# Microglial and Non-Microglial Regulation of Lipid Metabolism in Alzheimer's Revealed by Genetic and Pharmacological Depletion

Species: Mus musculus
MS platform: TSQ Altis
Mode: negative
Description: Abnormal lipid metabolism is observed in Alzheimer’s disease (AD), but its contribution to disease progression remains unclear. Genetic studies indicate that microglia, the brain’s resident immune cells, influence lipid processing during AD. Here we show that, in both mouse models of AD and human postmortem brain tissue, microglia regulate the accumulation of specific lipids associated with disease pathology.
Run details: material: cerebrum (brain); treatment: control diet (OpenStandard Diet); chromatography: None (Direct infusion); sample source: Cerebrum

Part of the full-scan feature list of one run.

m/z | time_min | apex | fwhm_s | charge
827.9 | 0.90 | 6.6e3 | 5 | -
757.1 | 0.90 | 4.9e3 | 4 | -
868.5 | 0.91 | 2.5e4 | 6 | -
687.7 | 0.91 | 2.2e4 | 5 | -
849.3 | 0.91 | 2.2e4 | 5 | -
877.5 | 0.91 | 1.9e4 | 6 | -
800.6 | 0.91 | 1.8e4 | 6 | -
918.3 | 0.91 | 1.7e4 | 6 | -
673.3 | 0.91 | 1.7e4 | 6 | -
766.1 | 0.91 | 1.6e4 | 7 | -
824.3 | 0.91 | 1.4e4 | 7 | -
937.2 | 0.91 | 1.4e4 | 4 | -
862.0 | 0.91 | 1.3e4 | 3 | -
896.3 | 0.91 | 1.3e4 | 8 | -
985.8 | 0.91 | 1.2e4 | 6 | -
676.9 | 0.91 | 1.1e4 | 7 | -
666.2 | 0.91 | 7.4e3 | 3 | -
624.8 | 0.91 | 6.8e3 | 6 | -
615.9 | 0.91 | 6.6e3 | 3 | -
907.7 | 0.92 | 3.5e4 | 4 | -
924.5 | 0.92 | 3.3e4 | 5 | -
910.4 | 0.92 | 2.9e4 | 6 | 1
721.7 | 0.92 | 2.4e4 | 4 | -
909.6 | 0.92 | 1.8e4 | 6 | -
662.2 | 0.92 | 1.8e4 | 5 | 1
643.1 | 0.92 | 1.7e4 | 3 | 1
954.4 | 0.92 | 1.6e4 | 4 | -
944.9 | 0.92 | 1.3e4 | 6 | -
904.1 | 0.92 | 1.2e4 | 5 | 1
619.1 | 0.92 | 1.2e4 | 6 | -
965.2 | 0.92 | 1.1e4 | 6 | -
771.9 | 0.92 | 8.8e3 | 5 | -
938.9 | 0.94 | 2.1e4 | 5 | -
881.5 | 0.94 | 2.0e4 | 7 | -
969.1 | 0.94 | 1.3e4 | 7 | -
876.1 | 0.94 | 1.2e4 | 5 | -
733.3 | 0.94 | 1.1e4 | 6 | -
736.1 | 0.94 | 8.6e3 | 3 | -
957.1 | 0.94 | 8.1e3 | 4 | -
706.2 | 0.94 | 7.0e3 | 6 | -
976.4 | 0.94 | 6.9e3 | 5 | -
739.4 | 0.94 | 6.5e3 | 4 | -
724.3 | 0.95 | 1.5e4 | 8 | -
741.3 | 0.95 | 1.4e4 | 6 | -
696.8 | 0.95 | 1.2e4 | 5 | -
691.7 | 0.95 | 1.2e4 | 3 | -
926.3 | 0.95 | 1.2e4 | 8 | -
989.3 | 0.95 | 1.1e4 | 6 | -
698.6 | 0.95 | 1.0e4 | 8 | -
612.0 | 0.95 | 8.4e3 | 7 | -
826.6 | 0.98 | 2.7e4 | 4 | -
789.5 | 0.98 | 2.7e4 | 3 | -
819.5 | 0.98 | 2.6e4 | 6 | -
905.8 | 0.98 | 1.4e4 | 3 | -
